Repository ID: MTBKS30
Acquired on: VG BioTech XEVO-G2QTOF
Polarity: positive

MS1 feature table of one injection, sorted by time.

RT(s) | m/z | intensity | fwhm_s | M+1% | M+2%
767 | 278.017 | 3.6e2 | 1 | - | -
767 | 220.539 | 7.6e2 | 1 | - | -
767 | 221.535 | 4.0e2 | 1 | - | -
767 | 465.175 | 4.0e2 | 2 | - | -
767 | 147.076 | 8.5e2 | 2 | - | -
767 | 153.960 | 6.6e2 | 2 | - | -
767 | 200.031 | 6.0e2 | 1 | - | -
767 | 263.896 | 4.2e2 | 1 | - | -
768 | 289.981 | 1.0e3 | 2 | - | -
768 | 257.936 | 5.4e2 | 1 | - | -
768 | 304.895 | 5.2e2 | 1 | - | -
768 | 226.012 | 5.1e2 | 1 | - | -
768 | 309.014 | 4.3e2 | 1 | - | -
768 | 157.977 | 4.2e2 | 1 | - | -
768 | 291.973 | 4.2e2 | 1 | - | -
768 | 336.910 | 4.2e2 | 1 | - | -
768 | 94.546 | 6.1e2 | 1 | - | -
768 | 73.532 | 5.9e2 | 1 | - | -
768 | 125.972 | 5.2e2 | 2 | - | -
768 | 228.975 | 4.9e2 | 1 | - | -
768 | 288.896 | 4.3e2 | 1 | - | -
768 | 91.008 | 8.8e2 | 2 | - | -
768 | 89.008 | 8.0e2 | 1 | - | -
768 | 284.911 | 6.6e2 | 1 | - | -
768 | 92.004 | 4.6e2 | 1 | - | -
768 | 497.254 | 3.8e2 | 2 | - | -
768 | 293.882 | 1.1e3 | 1 | - | -
768 | 143.981 | 7.7e2 | 2 | - | -
768 | 132.532 | 7.4e2 | 3 | - | -
768 | 231.976 | 6.8e2 | 2 | - | -
768 | 89.507 | 6.5e2 | 2 | - | -
768 | 92.503 | 5.5e2 | 2 | - | -
768 | 332.917 | 5.0e2 | 1 | - | -
768 | 203.976 | 4.6e2 | 1 | - | -
768 | 109.522 | 8.5e2 | 2 | - | -
768 | 144.988 | 6.6e2 | 1 | - | -
768 | 158.002 | 6.4e2 | 1 | - | -
768 | 295.884 | 5.9e2 | 1 | - | -
768 | 98.961 | 5.8e2 | 2 | - | -
768 | 202.997 | 4.2e2 | 0 | - | -
768 | 110.522 | 4.7e2 | 1 | - | -
768 | 291.976 | 4.4e2 | 1 | - | -
768 | 100.511 | 3.7e2 | 2 | - | -
768 | 99.513 | 1.0e3 | 3 | - | -
768 | 99.969 | 8.3e2 | 2 | - | -
768 | 138.981 | 4.0e2 | 2 | - | -
768 | 154.967 | 8.9e2 | 4 | - | -
768 | 92.007 | 5.9e2 | 1 | - | -
768 | 180.010 | 5.4e2 | 1 | - | -
768 | 125.987 | 5.1e2 | 3 | - | -
768 | 165.981 | 4.0e2 | 1 | - | -
768 | 183.990 | 3.9e2 | 1 | - | -
768 | 102.032 | 3.9e2 | 1 | - | -
768 | 100.508 | 3.8e2 | 2 | - | -
768 | 167.013 | 6.6e2 | 2 | - | -
768 | 92.499 | 3.6e2 | 1 | - | -
769 | 174.957 | 1.0e3 | 2 | - | -
769 | 256.917 | 8.1e2 | 5 | - | -
769 | 176.953 | 6.7e2 | 2 | - | -
769 | 186.958 | 4.7e2 | 2 | - | -
769 | 113.518 | 4.4e2 | 2 | - | -
769 | 181.992 | 8.3e2 | 1 | - | -
769 | 251.134 | 3.7e2 | 1 | - | -
769 | 203.972 | 8.1e2 | 1 | - | -
769 | 181.987 | 4.3e2 | 1 | - | -
769 | 183.967 | 3.8e2 | 1 | - | -
769 | 293.882 | 3.7e2 | 1 | - | -
769 | 92.005 | 4.6e2 | 1 | - | -
769 | 117.959 | 7.4e2 | 2 | - | -
769 | 102.036 | 4.9e2 | 2 | - | -
769 | 160.981 | 4.0e2 | 0 | - | -
769 | 126.975 | 3.9e2 | 3 | - | -
769 | 258.912 | 4.8e2 | 2 | - | -
769 | 284.911 | 5.3e2 | 3 | - | -
769 | 94.047 | 4.4e2 | 0 | - | -
769 | 163.042 | 3.6e2 | 1 | - | -
770 | 137.967 | 4.2e2 | 2 | - | -
770 | 102.033 | 4.2e2 | 1 | - | -
770 | 188.980 | 6.7e2 | 1 | - | -
770 | 160.985 | 4.0e2 | 4 | - | -
770 | 128.951 | 5.0e2 | 3 | - | -
770 | 153.958 | 3.7e2 | 2 | - | -
770 | 289.981 | 4.4e2 | 1 | - | -
770 | 160.981 | 3.7e2 | 1 | - | -
770 | 185.987 | 4.6e2 | 1 | - | -
770 | 132.535 | 4.3e2 | 0 | - | -
771 | 158.991 | 4.9e2 | 1 | - | -
771 | 142.995 | 4.0e2 | 0 | - | -
771 | 106.087 | 4.3e2 | 2 | - | -
771 | 137.964 | 5.1e2 | 3 | - | -
772 | 158.983 | 4.5e2 | 1 | - | -
772 | 160.981 | 3.9e2 | 1 | - | -
772 | 127.970 | 3.8e2 | 2 | - | -
772 | 165.983 | 9.6e2 | 7 | - | -
772 | 125.965 | 4.8e2 | 1 | - | -
772 | 256.921 | 4.1e2 | 1 | - | -
772 | 149.988 | 9.2e2 | 3 | - | -
772 | 140.951 | 5.7e2 | 3 | - | -
772 | 143.041 | 4.5e2 | 1 | - | -
772 | 154.965 | 5.5e2 | 3 | - | -
773 | 182.987 | 6.1e2 | 1 | - | -
773 | 183.963 | 4.0e2 | 4 | - | -
773 | 113.963 | 4.5e2 | 1 | - | -
773 | 89.508 | 4.0e2 | 2 | - | -
773 | 115.967 | 3.9e2 | 1 | - | -
773 | 130.008 | 9.6e2 | 3 | - | -
773 | 144.981 | 4.4e2 | 0 | - | -
773 | 154.970 | 4.4e2 | 1 | - | -
773 | 140.995 | 5.4e2 | 1 | - | -
774 | 176.953 | 5.0e2 | 1 | - | -
774 | 172.957 | 7.0e2 | 1 | - | -
774 | 143.040 | 5.5e2 | 0 | - | -
775 | 241.882 | 7.4e2 | 1 | 28 | -
775 | 249.914 | 5.7e2 | 2 | 30 | -
775 | 160.983 | 4.5e2 | 3 | - | -
775 | 284.911 | 8.0e2 | 1 | - | -
775 | 229.931 | 4.0e2 | 1 | - | -
775 | 341.810 | 3.9e2 | 1 | - | -
775 | 254.914 | 7.5e2 | 0 | - | -
775 | 258.886 | 5.2e2 | 1 | - | -
775 | 89.508 | 4.4e2 | 1 | - | -
775 | 258.914 | 4.8e2 | 1 | - | -
775 | 353.834 | 3.7e2 | 2 | - | -
776 | 282.916 | 8.9e2 | 1 | - | -
776 | 258.910 | 4.3e2 | 1 | - | -
776 | 243.886 | 4.1e2 | 1 | - | -
776 | 254.918 | 8.9e2 | 2 | - | -
776 | 254.915 | 9.3e2 | 1 | - | -
776 | 156.994 | 5.3e2 | 1 | - | -
776 | 186.958 | 5.3e2 | 2 | - | -
776 | 141.982 | 4.8e2 | 2 | - | -
776 | 130.967 | 8.7e2 | 1 | - | -
776 | 143.040 | 5.0e2 | 4 | - | -
776 | 202.954 | 5.3e2 | 1 | - | -
776 | 154.970 | 4.0e2 | 1 | - | -
777 | 149.988 | 5.7e2 | 2 | - | -
777 | 137.988 | 3.8e2 | 1 | - | -
777 | 186.954 | 5.7e2 | 0 | - | -
777 | 144.983 | 6.0e2 | 4 | - | -
778 | 156.991 | 4.3e2 | 1 | - | -
778 | 182.962 | 9.4e2 | 3 | - | -
778 | 111.522 | 6.0e2 | 5 | - | -
778 | 165.987 | 6.8e2 | 1 | - | -
778 | 110.521 | 9.4e2 | 2 | - | -
778 | 90.507 | 6.2e2 | 3 | - | -
778 | 140.953 | 3.9e2 | 2 | - | -
778 | 183.990 | 4.4e2 | 2 | - | -
778 | 195.993 | 5.2e2 | 1 | - | -
778 | 178.991 | 3.9e2 | 1 | - | -
779 | 186.981 | 5.8e2 | 3 | - | -
779 | 137.987 | 4.7e2 | 3 | - | -
780 | 165.983 | 5.7e2 | 3 | - | -
780 | 102.014 | 5.1e2 | 4 | - | -
780 | 242.884 | 4.4e2 | 3 | - | -
780 | 181.977 | 4.5e2 | 3 | - | -
780 | 223.992 | 4.5e2 | 3 | - | -
781 | 195.991 | 4.9e2 | 1 | 20 | -
781 | 159.965 | 4.5e2 | 1 | - | -
781 | 142.961 | 3.9e2 | 1 | - | -
781 | 169.966 | 1.0e3 | 4 | - | -
781 | 109.023 | 3.7e2 | 4 | - | -
781 | 98.512 | 6.6e2 | 2 | - | -
781 | 139.987 | 5.5e2 | 2 | - | -
781 | 111.984 | 4.0e2 | 1 | - | -
781 | 181.980 | 3.9e2 | 1 | - | -
781 | 97.969 | 3.8e2 | 2 | - | -
782 | 195.995 | 7.1e2 | 7 | - | -
782 | 186.957 | 8.2e2 | 4 | - | -
782 | 199.988 | 5.9e2 | 1 | - | -
783 | 183.989 | 4.5e2 | 4 | - | -
783 | 139.964 | 4.4e2 | 4 | - | -
783 | 97.971 | 4.0e2 | 1 | - | -
783 | 156.966 | 3.6e2 | 2 | - | -
783 | 199.983 | 4.2e2 | 1 | - | -
783 | 223.989 | 3.7e2 | 2 | - | -
784 | 180.991 | 3.7e2 | 7 | - | -
784 | 142.959 | 3.8e2 | 2 | - | -
784 | 139.989 | 5.0e2 | 2 | - | -
785 | 202.952 | 9.8e2 | 8 | - | -
785 | 169.964 | 6.1e2 | 1 | - | -
785 | 241.882 | 5.3e2 | 5 | - | -
785 | 156.966 | 3.9e2 | 2 | - | -
785 | 142.958 | 4.0e2 | 0 | - | -
785 | 182.962 | 6.2e2 | 5 | - | -
786 | 241.887 | 4.9e2 | 2 | - | -
786 | 159.966 | 6.2e2 | 2 | - | -
786 | 159.961 | 4.9e2 | 2 | - | -
787 | 159.970 | 3.8e2 | 1 | - | -
787 | 111.985 | 5.0e2 | 5 | - | -
787 | 156.968 | 4.9e2 | 2 | - | -
787 | 183.990 | 3.7e2 | 2 | - | -
787 | 182.958 | 4.6e2 | 1 | - | -
787 | 195.996 | 6.4e2 | 2 | - | -
788 | 154.968 | 7.3e2 | 4 | - | -
788 | 130.009 | 4.1e2 | 1 | - | -
788 | 110.523 | 5.0e2 | 3 | - | -
789 | 202.952 | 8.7e2 | 5 | - | -
789 | 156.966 | 4.9e2 | 5 | - | -
789 | 195.996 | 4.4e2 | 1 | - | -
789 | 183.985 | 4.0e2 | 3 | - | -
790 | 184.986 | 1.0e3 | 9 | - | -
790 | 97.969 | 5.4e2 | 3 | - | -
790 | 169.978 | 1.0e3 | 7 | - | -
790 | 112.019 | 4.9e2 | 4 | - | -
791 | 182.964 | 5.0e2 | 3 | - | -
791 | 199.989 | 5.9e2 | 8 | - | -
792 | 126.973 | 4.0e2 | 1 | - | -
792 | 96.963 | 4.2e2 | 2 | - | -
792 | 258.886 | 3.7e2 | 2 | - | -
793 | 97.969 | 6.3e2 | 3 | - | -
793 | 169.971 | 5.9e2 | 2 | - | -
793 | 139.964 | 5.0e2 | 7 | - | -
794 | 143.958 | 7.4e2 | 1 | - | -
794 | 183.989 | 4.0e2 | 2 | - | -
794 | 182.963 | 4.9e2 | 3 | - | -
794 | 114.970 | 3.7e2 | 1 | - | -
795 | 159.965 | 8.6e2 | 5 | 14 | -
795 | 97.967 | 4.3e2 | 1 | - | -
795 | 158.001 | 6.4e2 | 3 | - | -
795 | 145.930 | 4.3e2 | 1 | - | -
796 | 169.981 | 5.2e2 | 1 | - | -
796 | 202.951 | 5.4e2 | 2 | - | -
796 | 156.968 | 4.7e2 | 1 | - | -
796 | 184.987 | 8.3e2 | 4 | - | -
796 | 169.971 | 3.9e2 | 1 | - | -
797 | 143.959 | 6.1e2 | 3 | - | -
797 | 89.507 | 7.0e2 | 4 | - | -
797 | 169.977 | 6.9e2 | 3 | - | -
797 | 158.004 | 6.1e2 | 6 | - | -
797 | 142.962 | 5.8e2 | 6 | - | -
798 | 96.962 | 6.9e2 | 3 | - | -
798 | 159.962 | 4.0e2 | 1 | - | -
798 | 112.020 | 4.5e2 | 1 | - | -
798 | 154.970 | 4.6e2 | 2 | - | -
799 | 159.972 | 5.0e2 | 1 | - | -
799 | 182.963 | 4.0e2 | 3 | - | -
799 | 143.957 | 4.9e2 | 1 | - | -
799 | 96.958 | 4.5e2 | 1 | - | -
800 | 159.964 | 6.2e2 | 1 | - | -
800 | 143.961 | 6.0e2 | 2 | - | -
800 | 202.952 | 5.3e2 | 4 | - | -
800 | 154.968 | 4.8e2 | 1 | - | -
800 | 156.969 | 4.9e2 | 1 | - | -
801 | 169.978 | 6.7e2 | 3 | - | -
802 | 117.936 | 4.6e2 | 1 | - | -
802 | 143.961 | 5.6e2 | 2 | - | -
802 | 169.967 | 4.3e2 | 1 | - | -
802 | 169.980 | 5.6e2 | 3 | - | -
802 | 171.997 | 3.9e2 | 1 | - | -
802 | 117.933 | 3.8e2 | 0 | - | -
803 | 158.007 | 3.7e2 | 2 | - | -
803 | 145.929 | 4.9e2 | 1 | - | -
803 | 158.003 | 5.2e2 | 1 | - | -
804 | 142.966 | 3.8e2 | 1 | - | -
804 | 169.977 | 4.4e2 | 4 | - | -
804 | 114.971 | 4.1e2 | 1 | - | -
804 | 154.967 | 4.6e2 | 3 | - | -
804 | 258.886 | 3.9e2 | 1 | - | -
804 | 97.969 | 6.2e2 | 3 | - | -
805 | 156.966 | 4.4e2 | 3 | - | -
805 | 118.946 | 7.8e2 | 1 | - | -
805 | 258.889 | 4.2e2 | 1 | - | -
805 | 158.002 | 4.6e2 | 2 | - | -
805 | 145.930 | 5.9e2 | 2 | - | -
805 | 117.934 | 5.0e2 | 1 | - | -
806 | 171.994 | 4.7e2 | 4 | - | -
806 | 143.960 | 9.1e2 | 7 | - | -
807 | 117.937 | 5.3e2 | 3 | - | -
807 | 156.965 | 3.8e2 | 2 | - | -
808 | 154.965 | 3.7e2 | 1 | - | -
808 | 154.992 | 4.3e2 | 4 | - | -
808 | 184.986 | 5.8e2 | 5 | 14 | -
808 | 142.961 | 7.1e2 | 2 | - | -
808 | 156.968 | 5.3e2 | 2 | - | -
809 | 145.931 | 6.6e2 | 2 | - | -
809 | 107.952 | 4.1e2 | 1 | - | -
811 | 97.967 | 5.8e2 | 1 | - | -
811 | 171.996 | 4.4e2 | 2 | - | -
813 | 158.004 | 4.3e2 | 2 | - | -
814 | 184.986 | 6.8e2 | 2 | - | -
814 | 241.884 | 3.7e2 | 1 | - | -
814 | 117.936 | 5.6e2 | 4 | - | -
815 | 145.956 | 3.8e2 | 3 | - | -
816 | 139.961 | 5.8e2 | 1 | - | -
816 | 182.960 | 4.0e2 | 2 | - | -
816 | 145.930 | 4.8e2 | 4 | - | -
816 | 154.992 | 3.9e2 | 1 | - | -
817 | 142.962 | 6.8e2 | 7 | - | -
818 | 182.963 | 4.2e2 | 2 | - | -
818 | 184.989 | 4.5e2 | 1 | - | -
818 | 145.933 | 4.1e2 | 1 | - | -
819 | 184.985 | 3.8e2 | 4 | - | -
819 | 139.964 | 6.7e2 | 8 | - | -
819 | 97.969 | 7.2e2 | 12 | - | -
820 | 107.951 | 4.9e2 | 1 | - | -
820 | 154.966 | 3.8e2 | 2 | - | -
820 | 146.938 | 6.8e2 | 6 | - | -
820 | 136.954 | 5.5e2 | 2 | - | -
820 | 184.987 | 4.2e2 | 1 | - | -
821 | 182.962 | 4.3e2 | 2 | - | -
822 | 145.931 | 4.4e2 | 2 | - | -
822 | 163.941 | 7.4e2 | 7 | - | -
823 | 139.963 | 8.0e2 | 4 | - | -
824 | 159.972 | 8.2e2 | 1 | - | -
824 | 142.957 | 4.9e2 | 1 | - | -
826 | 107.953 | 4.1e2 | 1 | - | -
829 | 145.932 | 3.9e2 | 1 | - | -
829 | 136.953 | 5.7e2 | 2 | - | -
829 | 97.966 | 5.7e2 | 1 | - | -
830 | 136.956 | 4.5e2 | 1 | - | -
831 | 145.934 | 3.9e2 | 1 | - | -
831 | 130.971 | 6.1e2 | 1 | - | -
832 | 163.941 | 8.5e2 | 2 | - | -
833 | 164.948 | 4.3e2 | 2 | - | -
833 | 142.962 | 5.3e2 | 4 | - | -
834 | 100.933 | 3.8e2 | 1 | - | -
834 | 117.934 | 5.0e2 | 2 | - | -
836 | 164.949 | 3.9e2 | 6 | - | -
837 | 159.964 | 4.6e2 | 1 | - | -
837 | 142.960 | 6.5e2 | 4 | - | -
837 | 186.954 | 6.1e2 | 1 | - | -
837 | 97.967 | 5.2e2 | 1 | - | -
837 | 145.933 | 4.4e2 | 1 | - | -
838 | 184.988 | 3.9e2 | 1 | - | -
838 | 139.964 | 7.2e2 | 3 | 10 | -
838 | 145.929 | 4.9e2 | 5 | - | -
840 | 128.953 | 6.1e2 | 1 | - | -
840 | 97.967 | 5.1e2 | 1 | - | -
840 | 146.938 | 8.5e2 | 17 | - | -
844 | 117.936 | 6.0e2 | 9 | - | -
844 | 143.959 | 6.0e2 | 2 | - | -
845 | 136.955 | 6.0e2 | 5 | - | -
845 | 145.931 | 5.1e2 | 3 | - | -
845 | 142.961 | 5.3e2 | 4 | - | -
846 | 107.951 | 5.3e2 | 8 | - | -
846 | 136.954 | 5.1e2 | 1 | - | -
846 | 143.960 | 4.2e2 | 1 | - | -
847 | 163.941 | 7.6e2 | 17 | - | -
848 | 143.959 | 5.6e2 | 3 | - | -
848 | 145.933 | 4.6e2 | 1 | - | -
848 | 139.961 | 3.9e2 | 1 | - | -
848 | 184.985 | 3.8e2 | 1 | - | -
849 | 145.930 | 5.6e2 | 1 | - | -
851 | 97.969 | 4.0e2 | 1 | - | -
851 | 143.960 | 5.4e2 | 5 | - | -
851 | 159.963 | 3.7e2 | 3 | - | -
852 | 159.972 | 4.7e2 | 1 | - | -
853 | 142.961 | 4.0e2 | 3 | - | -
853 | 163.940 | 9.0e2 | 3 | - | -
855 | 182.985 | 6.0e2 | 2 | - | -
856 | 139.963 | 4.2e2 | 2 | - | -
856 | 97.970 | 3.9e2 | 10 | - | -
856 | 143.963 | 4.8e2 | 2 | - | -
856 | 159.973 | 4.6e2 | 1 | - | -
857 | 182.989 | 5.0e2 | 1 | - | -
858 | 107.950 | 4.2e2 | 2 | - | -
859 | 182.986 | 6.8e2 | 5 | - | -
859 | 139.964 | 5.7e2 | 1 | - | -
859 | 143.959 | 5.5e2 | 4 | - | -
859 | 159.964 | 3.9e2 | 1 | - | -
859 | 142.962 | 3.6e2 | 1 | - | -
859 | 182.983 | 4.0e2 | 1 | - | -
860 | 145.929 | 6.2e2 | 2 | - | -
860 | 142.959 | 3.9e2 | 1 | - | -
860 | 146.938 | 5.0e2 | 2 | - | -
860 | 159.968 | 6.8e2 | 3 | - | -
861 | 97.972 | 4.0e2 | 1 | - | -
861 | 107.951 | 4.7e2 | 9 | - | -
863 | 96.961 | 3.6e2 | 3 | - | -
864 | 182.984 | 6.8e2 | 2 | - | -
864 | 145.933 | 4.0e2 | 1 | - | -
864 | 159.968 | 6.3e2 | 3 | - | -
864 | 156.969 | 3.7e2 | 1 | - | -
864 | 143.958 | 5.6e2 | 4 | - | -
864 | 182.988 | 4.1e2 | 2 | - | -
866 | 163.936 | 5.2e2 | 1 | - | -
867 | 159.970 | 5.2e2 | 3 | - | -
868 | 97.969 | 4.4e2 | 2 | - | -
869 | 159.967 | 5.5e2 | 1 | - | -
870 | 145.931 | 5.6e2 | 7 | - | -
870 | 182.987 | 5.9e2 | 2 | - | -
872 | 139.964 | 4.4e2 | 8 | - | -
874 | 113.962 | 6.6e2 | 1 | - | -
874 | 107.950 | 3.7e2 | 3 | - | -
875 | 159.967 | 5.7e2 | 4 | - | -
875 | 159.970 | 5.8e2 | 1 | - | -
875 | 117.938 | 3.8e2 | 1 | - | -
877 | 159.964 | 4.6e2 | 1 | - | -
877 | 158.004 | 3.7e2 | 1 | - | -
878 | 146.938 | 3.8e2 | 1 | - | -
879 | 139.963 | 4.0e2 | 2 | - | -
880 | 142.960 | 3.7e2 | 1 | - | -
881 | 117.935 | 6.1e2 | 2 | - | -
883 | 97.970 | 3.9e2 | 5 | - | -
883 | 182.986 | 5.1e2 | 13 | - | -
883 | 159.966 | 7.5e2 | 2 | 15 | -
883 | 143.959 | 5.4e2 | 5 | - | -
884 | 96.961 | 4.0e2 | 1 | - | -
884 | 142.960 | 3.6e2 | 4 | - | -
884 | 145.930 | 5.1e2 | 6 | - | -
